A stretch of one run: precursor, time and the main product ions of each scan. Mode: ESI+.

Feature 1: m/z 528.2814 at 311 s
95.061, Intensität 101
139.109, Intensität 94
240.101, Intensität 105
266.184, Intensität 102
269.170, Intensität 96
273.217, Intensität 99
312.969, Intensität 115
328.155, Intensität 101
367.274, Intensität 170
368.295, Intensität 130
381.220, Intensität 110
418.202, Intensität 99
422.204, Intensität 232
423.223, Intensität 99
437.223, Intensität 181
438.235, Intensität 150
519.267, Intensität 118
528.282, Intensität 999

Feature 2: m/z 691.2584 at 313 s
104.108, Intensität 215
144.043, Intensität 236
192.077, Intensität 270
203.146, Intensität 202
229.125, Intensität 212
251.132, Intensität 192
351.258, Intensität 219
381.069, Intensität 202
389.211, Intensität 236
389.240, Intensität 209
481.163, Intensität 212
509.346, Intensität 233
553.125, Intensität 226
608.349, Intensität 263
610.171, Intensität 198
675.235, Intensität 222
689.398, Intensität 267
691.254, Intensität 999

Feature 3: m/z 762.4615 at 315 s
65.916, Intensität 82
148.106, Intensität 74
196.133, Intensität 999
197.134, Intensität 86
198.138, Intensität 153
226.122, Intensität 70
259.095, Intensität 92
288.935, Intensität 74
387.216, Intensität 72
394.088, Intensität 70
463.200, Intensität 78
488.671, Intensität 70
603.350, Intensität 98
655.279, Intensität 70
691.420, Intensität 73
745.447, Intensität 169
746.417, Intensität 128
762.469, Intensität 134

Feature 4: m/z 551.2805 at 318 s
121.063, Intensität 194
133.110, Intensität 180
135.041, Intensität 175
144.096, Intensität 186
145.046, Intensität 172
159.115, Intensität 172
288.201, Intensität 191
297.234, Intensität 175
298.113, Intensität 172
307.128, Intensität 186
395.476, Intensität 202
408.326, Intensität 215
418.209, Intensität 213
421.857, Intensität 175
422.343, Intensität 315
465.851, Intensität 194
549.474, Intensität 396
551.283, Intensität 999

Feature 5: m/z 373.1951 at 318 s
107.045, Intensität 74
107.971, Intensität 65
125.023, Intensität 100
127.980, Intensität 66
130.087, Intensität 999
131.031, Intensität 81
149.057, Intensität 66
168.007, Intensität 64
179.016, Intensität 64
180.040, Intensität 72
195.029, Intensität 71
195.084, Intensität 98
208.081, Intensität 64
232.093, Intensität 64
236.081, Intensität 70
246.005, Intensität 75
267.061, Intensität 126
290.157, Intensität 71

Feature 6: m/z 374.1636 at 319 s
119.087, Intensität 155
129.080, Intensität 112
130.086, Intensität 999
137.046, Intensität 100
137.062, Intensität 112
141.064, Intensität 95
160.062, Intensität 97
176.059, Intensität 91
180.064, Intensität 95
203.104, Intensität 98
232.050, Intensität 158
252.086, Intensität 94
254.100, Intensität 100
265.149, Intensität 92
268.129, Intensität 113
309.073, Intensität 100
310.278, Intensität 97
342.115, Intensität 95

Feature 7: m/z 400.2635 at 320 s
111.116, Intensität 185
123.046, Intensität 182
155.052, Intensität 203
164.073, Intensität 203
209.104, Intensität 197
219.124, Intensität 203
251.113, Intensität 185
289.222, Intensität 224
293.205, Intensität 212
296.193, Intensität 224
304.712, Intensität 206
314.213, Intensität 185
320.706, Intensität 224
325.125, Intensität 194
331.129, Intensität 999
351.261, Intensität 524
360.269, Intensität 194
370.376, Intensität 188

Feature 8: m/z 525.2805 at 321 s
137.065, Intensität 93
151.073, Intensität 83
222.946, Intensität 90
233.079, Intensität 83
255.144, Intensität 91
285.121, Intensität 81
295.976, Intensität 105
315.159, Intensität 85
323.198, Intensität 101
345.096, Intensität 90
385.069, Intensität 87
413.960, Intensität 81
463.311, Intensität 87
465.260, Intensität 261
465.374, Intensität 101
467.222, Intensität 91
495.447, Intensität 81
525.283, Intensität 999

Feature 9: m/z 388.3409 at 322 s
324.325, Intensität 999
325.328, Intensität 218
326.333, Intensität 40
370.327, Intensität 113
371.333, Intensität 44

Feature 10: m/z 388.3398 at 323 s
105.071, Intensität 37
163.042, Intensität 33
167.051, Intensität 39
177.027, Intensität 34
185.099, Intensität 36
216.050, Intensität 39
238.092, Intensität 34
250.074, Intensität 39
265.088, Intensität 33
280.297, Intensität 51
292.103, Intensität 39
300.109, Intensität 34
324.325, Intensität 999
324.387, Intensität 34
325.329, Intensität 161
326.335, Intensität 49
342.207, Intensität 70
370.329, Intensität 112

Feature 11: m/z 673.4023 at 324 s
115.108, Intensität 109
148.096, Intensität 107
249.992, Intensität 102
251.098, Intensität 102
257.113, Intensität 105
273.152, Intensität 136
349.190, Intensität 102
356.205, Intensität 103
382.211, Intensität 164
394.250, Intensität 105
417.661, Intensität 126
519.309, Intensität 136
529.232, Intensität 124
554.244, Intensität 146
639.792, Intensität 107
648.337, Intensität 107
671.326, Intensität 999
673.410, Intensität 642

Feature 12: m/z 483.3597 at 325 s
107.086, Intensität 65
109.102, Intensität 61
113.041, Intensität 118
119.088, Intensität 81
147.116, Intensität 91
153.073, Intensität 76
159.118, Intensität 59
173.131, Intensität 56
197.202, Intensität 292
201.159, Intensität 60
281.259, Intensität 999
282.259, Intensität 179
367.278, Intensität 123
393.293, Intensität 101
451.336, Intensität 845
452.337, Intensität 261
453.339, Intensität 58
463.296, Intensität 114

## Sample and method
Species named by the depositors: Scleractinia
MS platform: maXis
Preparation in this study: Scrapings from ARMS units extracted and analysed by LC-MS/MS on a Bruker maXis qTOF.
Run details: setting: coral reef with pH gradient, Papua New Guinea; material: ARMS unit scrapings; method: maXis qTOF LC-MS
Dataset: Papua New Guinea pH gradient ARMS
